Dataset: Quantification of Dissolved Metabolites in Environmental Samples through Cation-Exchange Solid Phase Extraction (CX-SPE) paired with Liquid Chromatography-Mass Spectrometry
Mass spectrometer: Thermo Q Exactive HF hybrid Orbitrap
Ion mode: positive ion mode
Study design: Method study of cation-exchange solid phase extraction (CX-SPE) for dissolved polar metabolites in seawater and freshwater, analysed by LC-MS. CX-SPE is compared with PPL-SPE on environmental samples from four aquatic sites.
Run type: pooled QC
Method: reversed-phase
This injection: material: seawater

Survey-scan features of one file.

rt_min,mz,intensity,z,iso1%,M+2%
7.84,155.994,1.2e5,-,-,-
7.84,225.091,7.4e4,-,-,-
7.84,101.768,5.6e4,-,-,-
7.85,220.079,6.7e4,-,-,-
7.86,102.027,8.2e4,-,-,-
7.86,265.104,6.6e4,-,-,-
7.86,129.979,5.7e4,-,-,-
7.87,262.238,8.1e4,-,-,-
7.87,103.532,6.8e4,-,-,-
7.87,195.138,9.8e4,-,-,-
7.88,208.597,1.1e5,-,-,-
7.88,272.186,3.4e5,1,13,-
7.88,300.217,1.7e5,1,13,-
7.88,102.041,1.3e5,-,-,-
7.88,277.141,5.6e4,-,-,-
7.89,111.021,3.4e5,-,-,-
7.89,98.513,2.3e5,-,-,-
7.89,94.546,1.2e5,-,-,-
7.89,116.002,2.3e5,-,-,-
7.89,102.092,1.6e5,-,-,-
7.89,131.974,6.6e4,-,-,-
7.90,283.097,1.3e5,-,-,-
7.90,364.191,1.0e5,-,-,-
7.90,181.034,5.5e4,-,-,-
7.90,156.984,3.9e5,-,-,-
7.90,364.155,5.7e4,-,-,-
7.91,172.170,2.3e5,-,-,-
7.91,193.564,1.6e5,-,-,-
7.91,186.185,1.2e5,-,-,-
7.91,158.961,9.4e4,-,-,-
7.92,189.091,5.9e4,-,-,-
7.93,245.194,1.4e5,-,-,-
7.93,289.249,1.4e5,1,20,-
7.93,182.033,7.5e4,-,-,-
7.93,150.014,6.5e4,-,-,-
7.93,115.958,6.0e4,-,-,-
7.93,125.038,1.7e5,-,-,-
7.93,266.173,1.6e5,1,19,-
7.94,102.092,1.5e5,-,-,-
7.94,182.599,6.8e4,-,-,-
7.94,102.027,1.1e5,-,-,-
7.94,183.989,6.1e4,-,-,-
7.94,180.175,5.9e4,-,-,-
7.95,319.139,1.5e5,-,-,-
7.95,331.133,1.3e5,1,26,-
7.95,384.181,1.0e5,-,-,-
7.95,364.197,1.0e5,-,-,-
7.95,341.121,7.8e4,-,-,-
7.96,269.147,3.4e5,-,-,-
7.96,247.165,2.9e5,1,11,-
7.96,292.223,1.7e5,-,-,-
7.96,130.086,7.5e4,-,-,-
7.96,306.026,1.3e5,-,-,-
7.96,231.159,9.3e4,-,-,-
7.96,232.191,7.2e4,-,-,-
7.97,94.546,1.1e5,-,-,-
7.97,126.990,7.7e4,-,-,-
7.97,224.100,6.8e4,-,-,-
7.98,268.155,1.3e5,-,-,-
7.99,199.988,2.5e5,-,-,-
7.99,152.995,1.8e5,-,-,-
7.99,101.980,7.1e4,-,-,-
7.99,190.050,1.9e5,-,-,-
7.99,192.565,1.3e5,-,-,-
8.00,245.079,2.8e5,-,-,-
8.00,102.092,1.5e5,-,-,-
8.00,423.045,7.0e4,-,-,-
8.00,181.014,5.5e4,-,-,-
8.01,179.107,1.1e5,-,-,-
8.01,179.037,1.1e5,-,-,-
8.01,319.133,8.3e4,-,-,-
8.01,220.070,7.8e4,-,-,-
8.01,229.075,5.6e4,-,-,-
8.02,421.049,1.6e5,1,26,-
8.03,102.028,1.1e5,-,-,-
8.03,467.153,5.7e4,-,-,-
8.04,165.070,7.7e4,-,-,-
8.04,219.048,1.6e5,-,-,-
8.04,211.054,1.5e5,2,19,-
8.04,215.164,5.8e4,-,-,-
8.05,225.091,1.3e5,-,-,-
8.05,223.035,6.5e4,-,-,-
8.06,209.077,1.8e5,-,-,-
8.06,124.041,1.6e5,-,-,-
8.06,464.153,5.6e4,-,-,-
8.06,312.123,5.5e4,-,-,-
8.06,104.532,9.1e4,-,-,-
8.06,276.196,9.1e4,-,-,-
8.07,252.244,1.7e5,1,17,-
8.07,94.546,1.2e5,-,-,-
8.07,478.151,1.1e5,1,35,-
8.08,331.191,1.0e5,1,31,-
8.08,235.075,6.6e4,-,-,-
8.08,160.577,5.9e4,-,-,-
8.09,181.090,2.2e5,-,-,-
8.09,284.128,1.2e5,-,-,-
8.09,199.169,7.2e4,-,-,-
8.10,141.051,1.6e5,-,-,-
8.10,325.126,5.6e4,-,-,-
8.11,336.160,8.0e4,-,-,-
8.11,111.021,3.7e5,-,-,-
8.11,153.033,9.1e4,-,-,-
8.12,233.117,1.9e5,1,16,-
8.12,102.092,1.5e5,-,-,-
8.12,245.117,7.7e4,-,-,-
8.14,129.052,7.6e4,-,-,-
8.15,216.096,1.4e5,-,-,-
8.15,239.164,1.9e5,-,-,-
8.15,315.149,1.0e5,-,-,-
8.16,284.222,8.5e4,-,-,-
8.16,101.768,5.6e4,-,-,-
8.16,256.191,7.9e4,-,-,-
8.16,114.039,7.7e4,-,-,-
8.17,98.995,1.3e5,-,-,-
8.17,167.999,1.0e5,-,-,-
8.17,191.107,6.7e4,-,-,-
8.17,223.036,5.8e4,-,-,-
8.19,186.019,6.4e4,-,-,-
8.19,174.995,6.1e4,-,-,-
8.20,278.910,1.0e5,-,-,-
8.20,183.140,7.5e4,-,-,-
8.20,200.570,6.6e4,-,-,-
8.20,226.193,6.1e4,-,-,-
8.20,221.084,6.1e4,-,-,-
8.21,239.107,4.3e5,1,14,-
8.21,116.053,7.2e4,-,-,-
8.21,267.207,7.1e4,-,-,-
8.21,201.091,6.1e4,-,-,-
8.21,247.178,6.0e4,-,-,-
8.21,189.065,5.5e4,-,-,-
8.22,102.092,1.4e5,-,-,-
8.22,184.003,1.2e5,-,-,-
8.22,111.537,9.4e4,-,-,-
8.22,102.027,8.8e4,-,-,-
8.24,209.077,1.9e5,-,-,-
8.24,152.036,8.6e4,-,-,-
8.25,188.564,4.8e5,-,-,-
8.25,448.249,1.0e5,1,31,-
8.26,111.021,3.5e5,-,-,-
8.26,102.092,1.5e5,-,-,-
8.27,371.233,8.6e4,-,-,-
8.28,319.133,3.6e5,1,22,-
8.28,277.180,6.0e4,-,-,-
8.28,470.233,6.6e4,1,42,-
8.28,220.070,5.5e4,-,-,-
8.29,94.546,1.4e5,-,-,-
8.29,255.102,1.3e5,-,-,-
8.29,257.168,1.2e5,-,-,-
8.29,421.049,1.1e5,-,-,-
8.29,341.244,8.6e4,-,-,-
8.30,223.034,6.3e4,-,-,-
8.31,209.077,1.6e5,-,-,-
8.32,189.091,6.3e4,-,-,-
8.32,173.030,4.9e5,-,-,-
8.32,350.175,7.5e4,-,-,-
8.35,412.067,8.1e4,-,-,-
8.35,275.164,2.1e5,-,-,-
8.36,420.166,1.5e5,-,-,-
8.36,393.138,6.7e4,-,-,-
8.36,95.050,5.0e5,-,-,-
8.36,314.139,6.1e4,-,-,-
8.37,237.091,1.2e5,-,-,-
8.37,397.090,1.2e5,-,-,-
8.37,200.572,4.6e5,2,23,-
8.37,392.134,3.3e5,-,-,-
8.37,284.168,3.2e5,1,20,-
8.37,256.137,2.1e5,-,-,-
8.38,102.092,1.5e5,-,-,-
8.39,460.195,1.1e5,-,-,-
8.40,175.148,7.6e4,-,-,-
8.41,315.159,7.4e4,-,-,-
8.41,250.178,3.0e5,1,17,-
8.41,252.244,1.4e5,-,-,-
8.41,102.041,1.2e5,-,-,-
8.41,528.131,6.9e4,-,-,-
8.42,153.993,5.7e4,-,-,-
8.42,273.254,3.1e5,1,18,-
8.42,95.086,6.4e4,-,-,-
8.42,229.180,5.5e4,-,-,-
8.43,442.202,7.0e4,-,-,-
8.43,267.102,6.0e4,-,-,-
8.43,102.027,1.1e5,-,-,-
8.43,193.159,1.1e5,-,-,-
8.43,174.602,5.7e4,-,-,-
8.44,211.169,1.1e5,-,-,-
8.44,223.112,8.2e4,-,-,-
8.44,251.107,1.7e5,1,19,-
8.44,269.117,1.3e5,-,-,-
8.45,162.985,8.2e4,-,-,-
8.45,354.170,6.8e4,-,-,-
8.46,94.546,1.2e5,-,-,-
8.47,319.133,1.3e5,-,-,-
8.47,211.076,1.1e5,-,-,-
8.47,223.035,6.5e4,-,-,-
8.48,102.092,1.5e5,-,-,-
8.48,470.233,9.0e4,-,-,-
8.48,119.090,6.0e4,-,-,-
8.49,331.133,1.2e5,1,29,-
8.50,94.546,1.2e5,-,-,-
8.50,412.176,6.6e4,-,-,-
8.51,228.106,8.2e4,-,-,-
8.52,172.170,3.9e5,1,12,-
8.52,278.011,2.4e5,-,-,-
8.52,111.021,3.8e5,-,-,-
8.52,102.028,1.1e5,-,-,-
8.53,201.560,1.0e5,2,26,-
8.53,255.102,1.0e5,-,-,-
8.53,199.169,5.7e4,-,-,-
8.54,191.107,7.8e4,-,-,-
8.54,95.050,4.7e5,-,-,-
8.54,237.091,1.4e5,-,-,-
8.55,246.149,6.8e4,-,-,-
8.55,268.180,6.0e4,-,-,-
8.55,168.010,8.7e4,-,-,-
8.56,188.564,4.3e5,-,-,-
8.56,223.036,6.1e4,-,-,-
8.57,284.041,3.6e5,-,-,-
8.57,345.170,6.6e4,-,-,-
8.57,376.270,2.4e5,1,18,-
8.57,295.227,2.4e5,1,21,-
8.57,311.186,1.6e5,1,22,-
8.57,277.216,1.1e5,1,24,-
8.57,323.222,6.1e4,-,-,-
8.58,240.125,5.5e4,-,-,-
8.59,271.003,1.4e5,-,-,-
8.59,102.041,1.1e5,-,-,-
8.59,122.556,5.7e4,-,-,-
8.60,178.991,7.1e4,-,-,-
8.60,245.175,1.0e5,-,-,-
8.62,335.128,8.0e4,-,-,-
8.62,188.564,4.2e5,-,-,-
8.62,241.086,7.4e4,-,-,-
8.63,478.171,1.5e5,1,24,-
8.63,450.140,3.1e5,1,23,-
8.63,269.154,1.4e5,1,21,-
8.65,455.095,9.3e4,1,26,-
8.66,183.080,6.0e4,-,-,-
8.67,102.092,1.5e5,-,-,-
8.67,219.607,6.1e4,-,-,-
8.67,382.057,5.9e4,-,-,-
8.68,183.081,1.1e5,-,-,-
8.68,277.180,7.8e4,-,-,-
8.68,216.097,1.4e5,-,-,-
8.68,470.233,5.8e4,-,-,-
8.69,238.123,1.1e5,-,-,-
8.69,319.133,7.0e4,-,-,-
8.69,188.564,3.9e5,-,-,-
8.69,277.084,1.7e5,1,29,-
8.69,188.055,1.5e5,2,27,-
8.69,375.102,1.3e5,1,28,-
8.69,300.160,7.0e4,-,-,-
8.70,343.296,1.7e5,1,21,-
8.70,380.081,1.1e5,-,-,-
8.70,418.238,6.4e4,-,-,-
8.72,102.092,1.4e5,-,-,-
8.72,286.180,1.2e5,-,-,-
8.72,314.212,4.3e5,1,23,-
8.72,291.136,9.3e4,-,-,-
8.73,279.232,2.7e5,-,-,-
8.73,355.246,1.1e5,-,-,-
8.73,227.136,3.9e5,2,23,-
8.73,432.239,7.8e4,-,-,-
8.74,297.243,3.2e5,1,24,-
8.74,315.253,1.4e5,-,-,-
8.74,206.622,7.1e4,-,-,-
8.74,350.291,5.6e4,-,-,-
8.74,247.133,2.9e5,1,18,-
8.74,167.070,2.2e5,1,12,-
8.74,223.034,6.1e4,-,-,-
8.74,412.238,5.5e4,-,-,-
8.75,207.560,1.7e5,2,24,-
8.75,373.086,8.6e4,-,-,-
8.75,292.191,5.9e4,-,-,-
8.75,149.060,6.5e4,-,-,-
8.76,335.128,1.1e5,-,-,-
8.77,215.594,7.2e4,-,-,-
8.78,209.077,1.7e5,-,-,-
8.78,102.092,1.3e5,-,-,-
8.78,353.215,1.0e5,-,-,-
8.80,102.027,9.9e4,-,-,-
8.81,399.211,1.5e5,1,33,-
8.81,308.259,1.4e5,-,-,-
8.82,111.021,3.6e5,-,-,-
8.82,102.092,1.4e5,-,-,-
8.82,224.201,5.9e4,-,-,-
8.84,331.191,1.3e5,1,23,-
8.84,230.248,1.1e5,-,-,-
8.85,101.980,7.0e4,-,-,-
8.85,426.207,6.9e4,-,-,-
8.86,102.027,1.0e5,-,-,-
8.87,442.202,6.7e4,1,34,-
8.87,376.270,6.0e4,-,-,-
8.91,269.117,7.1e4,-,-,-
8.91,217.123,6.3e4,-,-,-
8.91,346.057,5.6e4,-,-,-
8.92,102.092,1.5e5,-,-,-
8.93,339.153,2.0e5,1,23,-
8.94,188.564,3.9e5,-,-,-
8.94,314.185,3.0e5,1,27,-
8.94,102.041,1.3e5,-,-,-
8.94,362.124,1.2e5,-,-,-
8.94,122.556,6.0e4,-,-,-
8.94,223.033,5.8e4,-,-,-
8.94,192.096,1.0e5,-,-,-
8.95,111.021,3.5e5,-,-,-
8.95,135.097,1.2e5,-,-,-
8.95,300.098,5.9e4,-,-,-
8.96,474.210,4.0e5,-,-,-
8.96,390.155,7.4e4,-,-,-
8.96,187.094,6.9e4,-,-,-
8.96,307.097,6.7e4,-,-,-
8.96,207.175,1.5e5,1,15,-
8.97,226.217,7.6e4,-,-,-
8.97,207.607,9.6e4,-,-,-
8.97,219.117,7.4e4,-,-,-
8.98,319.133,2.6e5,1,23,-
8.98,498.120,7.3e4,-,-,-
8.98,502.223,6.3e4,1,32,-
8.98,202.070,2.6e5,2,28,-
8.98,305.115,1.0e5,-,-,-
8.99,195.070,2.4e5,2,21,-
8.99,222.583,8.6e4,-,-,-
8.99,328.191,6.6e4,-,-,-
8.99,102.092,1.5e5,-,-,-
8.99,475.214,1.0e5,-,-,-
8.99,215.583,6.5e4,-,-,-
8.99,367.086,5.5e4,-,-,-
9.00,433.184,8.3e4,-,-,-
9.01,111.021,3.4e5,-,-,-
9.01,95.050,3.3e5,-,-,-
9.01,199.988,2.0e5,-,-,-
9.03,318.281,9.3e4,-,-,-
9.04,437.044,9.8e4,-,-,-
9.04,188.564,4.4e5,-,-,-
9.04,255.102,7.1e4,-,-,-
9.05,158.981,1.3e5,-,-,-
9.05,195.994,8.4e4,-,-,-
9.05,348.160,7.7e4,-,-,-
9.06,102.092,1.5e5,-,-,-
9.06,227.201,6.5e4,-,-,-
9.06,231.251,1.4e5,-,-,-
9.07,95.050,3.4e5,1,8,-
9.07,209.190,1.8e5,-,-,-
9.07,420.129,6.3e4,-,-,-
9.07,208.615,1.1e5,2,31,-
9.08,255.196,7.3e4,-,-,-
9.09,188.564,4.3e5,-,-,-
9.09,102.041,1.3e5,-,-,-
9.09,281.117,7.5e4,-,-,-
9.09,254.212,7.4e4,-,-,-
9.09,122.556,6.4e4,-,-,-
9.10,376.260,4.7e5,1,20,-
9.10,426.207,6.9e4,-,-,-
9.10,421.318,2.8e5,1,27,-
9.10,272.222,1.3e5,-,-,-
9.10,102.028,1.2e5,-,-,-
9.10,398.242,8.0e4,-,-,-
9.10,122.539,6.1e4,-,-,-
9.11,272.259,9.5e4,-,-,-
9.12,234.185,7.7e4,-,-,-
9.12,196.152,7.1e4,-,-,-
9.12,227.064,6.5e4,-,-,-
9.12,95.050,3.4e5,-,-,-
9.12,132.004,6.2e4,-,-,-
9.13,209.077,1.5e5,-,-,-
9.13,102.092,1.3e5,-,-,-
9.13,440.063,6.8e4,-,-,-
9.14,460.212,1.3e5,1,34,-
9.15,287.164,8.1e4,-,-,-
9.15,261.149,7.7e4,-,-,-
9.15,223.034,6.6e4,-,-,-
9.16,339.153,4.2e5,1,21,-
9.17,295.191,1.6e5,1,27,-
9.17,102.028,1.2e5,-,-,-
9.17,289.176,1.1e5,-,-,-
9.17,412.191,6.5e4,-,-,-
9.17,468.202,5.9e4,-,-,-
9.18,448.218,3.8e5,1,21,-
9.18,431.192,1.7e5,1,23,-
9.18,142.034,1.7e5,-,-,-
9.18,259.165,6.9e4,-,-,-
9.18,318.301,6.7e4,-,-,-
9.18,440.171,2.0e5,1,27,-
9.18,476.250,1.8e5,1,22,-
9.19,331.133,2.9e5,1,24,-
9.19,102.092,1.4e5,-,-,-
9.19,453.174,1.1e5,1,26,-
9.19,255.586,6.8e4,-,-,-
9.19,334.234,7.0e4,-,-,-
9.19,269.175,6.1e4,-,-,-
9.19,372.160,5.5e4,-,-,-
9.20,111.541,2.5e5,-,-,-
9.20,188.564,3.7e5,-,-,-
9.20,199.988,2.0e5,-,-,-
9.21,102.092,1.6e5,-,-,-
9.22,247.170,6.4e4,-,-,-
9.23,307.191,5.5e4,-,-,-
9.23,102.092,1.4e5,-,-,-
9.24,111.021,3.6e5,-,-,-
9.25,95.050,3.4e5,-,-,-
